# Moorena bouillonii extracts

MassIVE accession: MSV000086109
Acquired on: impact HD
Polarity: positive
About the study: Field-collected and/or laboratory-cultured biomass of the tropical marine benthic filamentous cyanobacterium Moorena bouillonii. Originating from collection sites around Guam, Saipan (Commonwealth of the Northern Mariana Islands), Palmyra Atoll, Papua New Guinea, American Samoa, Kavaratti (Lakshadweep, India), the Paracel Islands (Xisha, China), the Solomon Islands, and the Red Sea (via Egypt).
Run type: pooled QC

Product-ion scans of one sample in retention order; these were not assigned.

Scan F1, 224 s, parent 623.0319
large [>40%]: 623.0319	540.0042 | medium [10-40%]: 558.0152	477.9857	475.9900	455.9828	415.9662	413.9713	393.9642 | small [<10%]: 541.0066	457.9804	351.9518	331.9443	289.9320

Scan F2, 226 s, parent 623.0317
large [>40%]: 623.0315	540.0041 | medium [10-40%]: 558.0146	541.0068	477.9858	475.9895	455.9824	415.9657	413.9705	393.9637	331.9445 | small [<10%]: 457.9776	351.9512	289.9306

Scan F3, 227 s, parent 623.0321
large [>40%]: 623.0320	540.0038 | medium [10-40%]: 558.0157	541.0067	477.9854	475.9897	455.9834	415.9676	413.9706	393.9642	331.9442 | small [<10%]: 457.9793	351.9511	289.9307

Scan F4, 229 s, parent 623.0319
large [>40%]: 623.0322	540.0038 | medium [10-40%]: 558.0150	477.9859	475.9903	455.9830	415.9663	413.9712	393.9635	331.9440 | small [<10%]: 541.0065	457.9800	351.9521	289.9313

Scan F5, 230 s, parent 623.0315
large [>40%]: 623.0322	540.0042 | medium [10-40%]: 558.0157	477.9863	475.9897	455.9842	415.9669	413.9697	393.9639 | small [<10%]: 541.0068	457.9787	351.9519	331.9442	289.9312

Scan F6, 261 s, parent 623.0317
large [>40%]: 623.0315	540.0040 | medium [10-40%]: 558.0147	477.9850	475.9898	455.9823	415.9661	413.9707	393.9637 | small [<10%]: 541.0065	457.9769	351.9520	331.9441	289.9311

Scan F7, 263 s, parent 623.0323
large [>40%]: 623.0319	540.0039 | medium [10-40%]: 558.0148	477.9853	475.9907	455.9830	415.9674	413.9713	393.9639	331.9445 | small [<10%]: 541.0079	457.9785	351.9522	289.9308

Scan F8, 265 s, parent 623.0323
large [>40%]: 623.0319	540.0043 | medium [10-40%]: 558.0161	477.9852	475.9901	455.9832	415.9673	413.9708	393.9637 | small [<10%]: 541.0063	457.9800	351.9519	331.9451	289.9312

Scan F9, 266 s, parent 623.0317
large [>40%]: 623.0317	540.0040 | medium [10-40%]: 558.0154	477.9856	475.9897	455.9831	415.9669	413.9706	393.9644 | small [<10%]: 541.0063	457.9803	351.9510	331.9447	289.9314

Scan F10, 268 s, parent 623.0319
large [>40%]: 623.0317	540.0041 | medium [10-40%]: 558.0152	477.9858	475.9893	455.9825	415.9673	413.9703	393.9635 | small [<10%]: 541.0071	457.9783	351.9515	331.9445	289.9319

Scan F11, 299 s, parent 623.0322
large [>40%]: 623.0320	540.0041 | medium [10-40%]: 558.0151	541.0073	477.9850	475.9895	455.9822	415.9665	413.9706	393.9636	331.9444 | small [<10%]: 457.9803	351.9511	289.9304

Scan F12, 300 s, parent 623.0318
large [>40%]: 623.0320	540.0044 | medium [10-40%]: 558.0154	541.0079	477.9857	475.9894	455.9832	415.9665	413.9703	393.9640	331.9443 | small [<10%]: 457.9795	351.9519	289.9313

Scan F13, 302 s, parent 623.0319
large [>40%]: 623.0319	540.0040 | medium [10-40%]: 558.0151	477.9852	475.9890	455.9828	415.9664	413.9704	393.9641	331.9448 | small [<10%]: 541.0070	457.9782	351.9517	289.9319

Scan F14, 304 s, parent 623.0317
large [>40%]: 623.0316	540.0045 | medium [10-40%]: 558.0151	541.0073	477.9854	475.9900	455.9827	415.9659	413.9706	393.9637	331.9449 | small [<10%]: 457.9799	351.9518	289.9317

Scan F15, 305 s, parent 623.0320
large [>40%]: 623.0315	540.0038 | medium [10-40%]: 558.0151	541.0059	477.9849	475.9901	455.9829	415.9657	413.9707	393.9643	331.9439 | small [<10%]: 457.9792	351.9506	289.9305

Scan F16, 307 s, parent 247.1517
large [>40%]: 124.0607 | medium [10-40%]: 148.0634	107.0324 | small [<10%]: 165.0908	125.0646	105.0432

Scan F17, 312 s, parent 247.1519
large [>40%]: 124.0605 | medium [10-40%]: 148.0632	107.0329 | small [<10%]: 165.0924	125.0639	83.0315

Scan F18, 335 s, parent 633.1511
large [>40%]: 633.1502 | small [<10%]: 559.2698	431.0883	360.0202	358.0622	357.0567	356.0609	355.0613	301.0475	299.0525	284.9970	227.0262	225.0443	223.0449

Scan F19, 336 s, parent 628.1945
large [>40%]: 355.0614	223.0483 | medium [10-40%]: 625.0353	371.0930	360.0189	359.0185	357.0576	356.0630	341.0084	300.0514	299.0496	284.9970	225.0251	224.0491

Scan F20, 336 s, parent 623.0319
large [>40%]: 623.0317	540.0040 | medium [10-40%]: 558.0152	477.9854	475.9897	455.9823	415.9666	413.9701	393.9639 | small [<10%]: 541.0057	457.9802	351.9520	331.9441	289.9314

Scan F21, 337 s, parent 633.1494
large [>40%]: 633.1502 | medium [10-40%]: 357.0603 | small [<10%]: 373.0831	361.0179	359.0161	358.0591	355.0617	301.0479	299.0525	286.9938	283.0354	266.9859	225.0382	223.0486

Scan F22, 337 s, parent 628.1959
large [>40%]: 356.0619	355.0616	223.0473 | medium [10-40%]: 625.0339	371.0912	359.0220	357.0609	299.0504	285.9998	284.9978	266.9851	225.0274 | small [<10%]: 429.0863	301.0482

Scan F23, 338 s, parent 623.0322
large [>40%]: 623.0317	540.0039 | medium [10-40%]: 558.0156	541.0062	477.9854	475.9898	455.9825	415.9665	413.9715	393.9640	331.9445 | small [<10%]: 457.9785	351.9505	289.9310

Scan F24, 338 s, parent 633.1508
large [>40%]: 633.1493 | medium [10-40%]: 357.0602 | small [<10%]: 358.0630	356.0587	355.0629	301.0476	299.0490	286.9980	284.9983	266.9855	225.0403	224.0510	223.0480	73.0132

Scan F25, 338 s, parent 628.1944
large [>40%]: 355.0611	299.0490	284.9977	223.0476 | medium [10-40%]: 625.0342	371.0924	359.0203	357.0572	356.0639	300.0501	281.0375	225.0276	224.0470	167.0348

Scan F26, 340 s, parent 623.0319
large [>40%]: 623.0314	540.0039 | medium [10-40%]: 558.0154	541.0073	477.9849	475.9898	455.9831	415.9669	413.9706	393.9631	331.9437 | small [<10%]: 457.9789	351.9506	289.9312

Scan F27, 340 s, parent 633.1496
large [>40%]: 633.1487 | medium [10-40%]: 357.0596	223.0501 | small [<10%]: 431.0753	371.0935	361.0208	358.0571	355.0585	301.0471	300.0500	299.0500	286.9982	284.9958	225.0464

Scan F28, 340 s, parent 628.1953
large [>40%]: 355.0606	299.0515	223.0477 | medium [10-40%]: 625.0315	371.0943	359.0186	357.0580	356.0610	341.0063	300.0496	286.0002	284.9962	225.0273 | small [<10%]: 429.0850

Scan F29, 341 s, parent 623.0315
large [>40%]: 623.0317	540.0041 | medium [10-40%]: 558.0153	477.9850	475.9899	455.9830	415.9663	413.9698	393.9639 | small [<10%]: 541.0067	457.9787	351.9515	331.9441	289.9312

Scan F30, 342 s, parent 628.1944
large [>40%]: 355.0620	299.0484	223.0468 | medium [10-40%]: 625.0359	371.0921	359.0215	357.0619	356.0606	300.0519	285.9978	284.9962	225.0270	224.0476	149.0206

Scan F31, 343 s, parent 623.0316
large [>40%]: 623.0319	540.0038 | medium [10-40%]: 558.0148	477.9854	475.9893	455.9827	415.9663	413.9712	393.9637 | small [<10%]: 541.0056	457.9787	351.9513	331.9435	289.9314

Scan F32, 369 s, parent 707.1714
large [>40%]: 707.1682 | medium [10-40%]: 357.0598 | small [<10%]: 373.0917	361.0180	360.0245	359.0146	358.0541	356.0652	355.0600	300.0530	299.0438	286.9980	281.0377	223.0497

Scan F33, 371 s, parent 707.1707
large [>40%]: 707.1722 | medium [10-40%]: 357.0616 | small [<10%]: 431.0843	373.0911	361.0158	360.0256	356.0613	355.0568	343.0184	301.0525	299.0509	285.9985	284.9966	225.0384

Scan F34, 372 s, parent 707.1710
large [>40%]: 707.1706 | small [<10%]: 361.0168	360.0214	359.0214	358.0573	357.0594	356.0632	355.0627	301.0464	300.0502	299.0496	284.9993	225.0275	223.0463

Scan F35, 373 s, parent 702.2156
large [>40%]: 359.0196	355.0606	299.0497 | medium [10-40%]: 429.0816	372.0914	371.0933	360.0237	357.0593	356.0604	300.0529	284.9975	225.0262	223.0474	149.0218

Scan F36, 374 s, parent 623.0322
large [>40%]: 623.0316	540.0043 | medium [10-40%]: 558.0151	541.0075	477.9858	475.9902	455.9831	415.9667	413.9710	393.9648	331.9445 | small [<10%]: 457.9789	351.9514	289.9313

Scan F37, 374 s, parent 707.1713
large [>40%]: 707.1692 | small [<10%]: 373.0964	361.0172	360.0233	359.0240	357.0579	356.0613	355.0608	301.0503	300.0497	299.0473	286.9932	225.0458	223.0470

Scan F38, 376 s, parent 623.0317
large [>40%]: 623.0316	540.0039 | medium [10-40%]: 558.0158	541.0064	477.9855	475.9901	455.9835	415.9665	413.9712	393.9642	331.9440 | small [<10%]: 457.9790	351.9510	289.9308

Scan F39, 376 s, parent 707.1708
large [>40%]: 707.1711 | medium [10-40%]: 357.0585 | small [<10%]: 431.0769	373.0920	361.0185	359.0216	358.0570	356.0606	355.0617	301.0511	299.0519	286.9953	225.0433	223.0457

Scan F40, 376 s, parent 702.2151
large [>40%]: 359.0206	355.0601	299.0509 | medium [10-40%]: 429.0823	371.0933	360.0232	357.0596	356.0620	300.0502	284.9967	225.0257	224.0473	223.0464	167.0344

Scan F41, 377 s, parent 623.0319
large [>40%]: 623.0313	540.0038 | medium [10-40%]: 558.0148	541.0071	477.9857	475.9895	455.9842	415.9664	413.9701	393.9637	331.9440 | small [<10%]: 457.9792	351.9506	289.9313

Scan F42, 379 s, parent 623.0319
large [>40%]: 623.0311	540.0040 | medium [10-40%]: 558.0154	477.9851	475.9897	455.9833	415.9663	413.9706	393.9631	331.9434 | small [<10%]: 541.0066	457.9798	351.9514	289.9317

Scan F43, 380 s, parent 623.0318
large [>40%]: 623.0319	540.0040 | medium [10-40%]: 558.0152	477.9856	475.9897	455.9829	415.9665	413.9710	393.9636	331.9439 | small [<10%]: 541.0062	457.9791	351.9520	289.9320

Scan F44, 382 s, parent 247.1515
large [>40%]: 124.0612 | medium [10-40%]: 165.0917	148.0642 | small [<10%]: 189.0956	186.0937	125.0600	107.0310

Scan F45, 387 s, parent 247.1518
large [>40%]: 124.0610 | medium [10-40%]: 165.0927	148.0634	107.0325 | small [<10%]: 245.1368	125.0652	83.0299

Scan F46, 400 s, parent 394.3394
large [>40%]: 394.3403 | medium [10-40%]: 134.0724 | small [<10%]: 323.2498	322.2418	148.9991

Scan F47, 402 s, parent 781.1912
large [>40%]: 781.1910 | medium [10-40%]: 357.0601	355.0614	299.0488 | small [<10%]: 431.0758	373.0875	372.0941	371.0929	361.0175	360.0215	359.0187	356.0622	301.0474	300.0505

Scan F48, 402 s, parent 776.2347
large [>40%]: 355.0609	299.0491 | medium [10-40%]: 429.0832	373.0843	372.0922	371.0939	360.0212	359.0194	357.0595	356.0606	285.9998	284.9977	225.0261	223.0471

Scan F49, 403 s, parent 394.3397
large [>40%]: 394.3399 | medium [10-40%]: 134.0710 | small [<10%]: 323.2498	322.2432	184.8684	149.0003	135.0771

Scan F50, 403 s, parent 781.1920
large [>40%]: 781.1912 | medium [10-40%]: 357.0600	356.0614	355.0594	299.0511 | small [<10%]: 371.0959	361.0200	359.0179	358.0600	301.0487	300.0506	284.9973	281.0361	223.0475

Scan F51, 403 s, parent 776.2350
large [>40%]: 359.0192	355.0611	299.0497 | medium [10-40%]: 429.0809	372.0944	371.0925	360.0220	357.0612	356.0604	300.0515	284.9974	281.0377	225.0269	223.0469

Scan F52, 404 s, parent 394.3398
large [>40%]: 394.3402 | medium [10-40%]: 134.0714 | small [<10%]: 392.2762	323.2513	322.2426	148.9980

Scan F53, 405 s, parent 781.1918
large [>40%]: 781.1908 | medium [10-40%]: 357.0605	356.0626	355.0617	301.0463	299.0518 | small [<10%]: 431.0793	373.0905	361.0167	360.0217	359.0184	300.0531	284.9960	223.0472

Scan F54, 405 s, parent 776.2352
large [>40%]: 359.0201	355.0611	299.0515 | medium [10-40%]: 430.0824	429.0850	371.0925	360.0218	357.0589	356.0611	300.0501	284.9982	281.0392	223.0473	167.0329

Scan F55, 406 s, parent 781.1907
large [>40%]: 781.1909 | medium [10-40%]: 357.0595	356.0615	355.0624	299.0510 | small [<10%]: 373.0878	371.0951	361.0159	359.0205	301.0485	300.0497	284.9976	281.0382	223.0478

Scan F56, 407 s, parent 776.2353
large [>40%]: 359.0204	355.0610	299.0507 | medium [10-40%]: 429.0819	372.0941	371.0926	360.0206	357.0599	356.0619	341.0102	297.0712	284.9969	225.0276	223.0467

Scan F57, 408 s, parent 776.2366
large [>40%]: 355.0615 | medium [10-40%]: 773.7749	772.7703	429.0825	371.0908	359.0162	357.0572	356.0605	300.0521	299.0496	284.9980	225.0298	223.0477	167.0338

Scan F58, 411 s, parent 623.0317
large [>40%]: 623.0316	540.0040 | medium [10-40%]: 558.0152	541.0068	477.9861	475.9907	455.9830	415.9669	413.9706	393.9636	331.9431 | small [<10%]: 457.9783	351.9516	289.9314

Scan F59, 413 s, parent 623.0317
large [>40%]: 623.0320	540.0043 | medium [10-40%]: 558.0155	541.0074	477.9855	475.9901	455.9839	415.9666	413.9708	393.9638	331.9440 | small [<10%]: 457.9796	351.9517	289.9315

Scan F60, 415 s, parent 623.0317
large [>40%]: 623.0316	540.0037 | medium [10-40%]: 558.0151	477.9858	475.9889	455.9834	415.9661	413.9709	393.9633	331.9440 | small [<10%]: 541.0074	457.9778	351.9502	289.9311

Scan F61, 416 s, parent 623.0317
large [>40%]: 623.0314	540.0038 | medium [10-40%]: 558.0148	477.9854	475.9901	455.9828	415.9658	413.9699	393.9641	331.9438 | small [<10%]: 541.0065	457.9789	351.9517	289.9307

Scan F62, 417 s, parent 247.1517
large [>40%]: 124.0606 | medium [10-40%]: 165.0927	148.0640	107.0328 | small [<10%]: 186.0939	125.0642	83.0303

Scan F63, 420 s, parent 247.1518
large [>40%]: 124.0612 | medium [10-40%]: 165.0931	148.0635 | small [<10%]: 125.0638	107.0314	83.0282

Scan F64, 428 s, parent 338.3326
large [>40%]: 256.2488 | medium [10-40%]: 338.3333	257.2569	123.0940	97.0353 | small [<10%]: 156.1210	142.1008	135.0907	114.0637	100.0464	97.0713	95.0557	83.0526	72.0107

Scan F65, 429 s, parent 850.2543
large [>40%]: 355.0614 | medium [10-40%]: 430.0860	429.0818	372.0924	371.0924	360.0168	359.0214	357.0605	356.0627	341.0092	299.0496	284.9972	223.0458 | small [<10%]: 445.1147

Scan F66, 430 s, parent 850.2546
large [>40%]: 355.0612 | medium [10-40%]: 429.0831	373.0839	372.0960	371.0930	360.0189	359.0211	357.0580	356.0620	299.0500	284.9969	223.0466 | small [<10%]: 430.0828	341.0076

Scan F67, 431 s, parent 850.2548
large [>40%]: 355.0616 | medium [10-40%]: 445.1151	429.0829	373.0871	372.0933	371.0942	360.0213	359.0206	357.0594	356.0623	300.0518	299.0505	284.9984	223.0470

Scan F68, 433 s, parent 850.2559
large [>40%]: 355.0612 | medium [10-40%]: 445.1145	429.0837	372.0959	371.0933	360.0217	359.0204	357.0587	356.0624	300.0497	299.0507	284.9973	281.0370	223.0469

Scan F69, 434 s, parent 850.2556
large [>40%]: 355.0609 | medium [10-40%]: 445.1169	429.0827	372.0960	371.0929	359.0211	357.0608	356.0623	299.0505	284.9980	223.0472 | small [<10%]: 373.0863	297.0718	281.0401

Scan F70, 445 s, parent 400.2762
large [>40%]: 400.2753 | medium [10-40%]: 184.8699 | small [<10%]: 206.0985

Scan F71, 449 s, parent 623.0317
large [>40%]: 623.0315	540.0038 | medium [10-40%]: 558.0145	541.0045	477.9861	475.9893	455.9832	415.9667	413.9698	393.9633 | small [<10%]: 457.9784	351.9519	331.9436	289.9312

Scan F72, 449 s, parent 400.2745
large [>40%]: 400.2780 | small [<10%]: 267.1047	197.0554

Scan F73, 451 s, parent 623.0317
large [>40%]: 623.0314	540.0040 | medium [10-40%]: 558.0152	477.9849	475.9904	455.9832	415.9682	413.9708	393.9644	331.9447 | small [<10%]: 541.0065	457.9792	351.9508	289.9329

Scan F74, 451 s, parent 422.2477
large [>40%]: 114.1003 | medium [10-40%]: 422.2484 | small [<10%]: 420.2740	419.2652	375.2101	177.0723

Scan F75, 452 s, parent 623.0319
large [>40%]: 623.0317	540.0040 | medium [10-40%]: 558.0143	477.9849	475.9901	455.9832	415.9664	413.9713	393.9641 | small [<10%]: 541.0058	457.9765	351.9522	331.9432	289.9316

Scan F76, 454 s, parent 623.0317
large [>40%]: 623.0316	540.0045 | medium [10-40%]: 558.0146	477.9866	475.9893	455.9827	415.9671	413.9699	393.9641	331.9440 | small [<10%]: 541.0060	457.9789	351.9515	289.9304

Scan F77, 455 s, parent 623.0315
large [>40%]: 623.0316	540.0034 | medium [10-40%]: 558.0151	477.9857	475.9898	455.9838	415.9666	413.9704	393.9641	351.9524	331.9437 | small [<10%]: 541.0069	457.9791	289.9325

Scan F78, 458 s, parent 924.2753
large [>40%]: 355.0612 | medium [10-40%]: 445.1138	430.0845	429.0802	372.0931	371.0939	359.0207	357.0623	356.0622	299.0511	284.9956	223.0464 | small [<10%]: 373.0869	341.0080

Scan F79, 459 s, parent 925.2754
large [>40%]: 355.0609 | medium [10-40%]: 445.1152	430.0811	429.0832	373.0872	372.0922	371.0930	361.0179	359.0195	357.0612	356.0614	299.0503	284.9979	223.0469

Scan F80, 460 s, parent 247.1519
large [>40%]: 124.0611 | medium [10-40%]: 148.0637	107.0316 | small [<10%]: 189.0929	165.0936	149.0677	125.0630	80.9166

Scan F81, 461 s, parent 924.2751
large [>40%]: 371.0935	355.0613 | medium [10-40%]: 445.1135	430.0826	429.0833	373.0888	372.0945	360.0215	359.0199	357.0596	356.0628	300.0494	299.0500	223.0470

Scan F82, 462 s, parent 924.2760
large [>40%]: 371.0929	355.0611 | medium [10-40%]: 445.1150	431.0814	430.0829	429.0825	373.0901	372.0914	359.0205	357.0595	356.0613	299.0495	284.9964	223.0486

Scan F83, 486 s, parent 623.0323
large [>40%]: 623.0314	540.0040 | medium [10-40%]: 558.0148	541.0059	477.9835	475.9920	455.9862	413.9694	393.9642	331.9442 | small [<10%]: 415.9651	351.9512	290.9145	289.9307

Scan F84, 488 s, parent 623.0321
large [>40%]: 623.0319	540.0042 | medium [10-40%]: 558.0142	541.0063	477.9862	475.9910	455.9825	415.9667	393.9637 | small [<10%]: 457.9810	413.9697	373.9554	351.9506	331.9451

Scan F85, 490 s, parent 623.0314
large [>40%]: 623.0305	540.0035 | medium [10-40%]: 558.0151	541.0037	477.9851	475.9876	455.9822	415.9664	413.9710	393.9615 | small [<10%]: 457.9801	353.9448	351.9518	331.9457

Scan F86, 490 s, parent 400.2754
large [>40%]: 400.2752 | small [<10%]: 80.9147

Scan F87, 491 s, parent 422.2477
large [>40%]: 114.1007 | medium [10-40%]: 422.2459 | small [<10%]: 419.2645	265.0898	237.0943	179.0843	179.0476	177.0673	123.0138	115.1041	100.0838

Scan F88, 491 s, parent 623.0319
large [>40%]: 623.0306	540.0037 | medium [10-40%]: 558.0135	477.9858	475.9904	455.9830	415.9671	393.9648 | small [<10%]: 541.0092	478.9839	457.9802	413.9721	351.9537	331.9452

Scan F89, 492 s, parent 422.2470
large [>40%]: 114.1003 | medium [10-40%]: 422.2461 | small [<10%]: 365.1885	321.1306	307.1355	184.1121	160.1132	123.0158	100.0829

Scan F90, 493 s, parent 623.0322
large [>40%]: 623.0311	540.0030 | medium [10-40%]: 558.0146	477.9864	475.9890	455.9822	415.9665	413.9702	393.9628	351.9512	331.9429 | small [<10%]: 541.0060	457.9766	289.9311

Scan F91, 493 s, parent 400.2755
large [>40%]: 400.2748 | small [<10%]: 226.9338	123.0164	90.9483
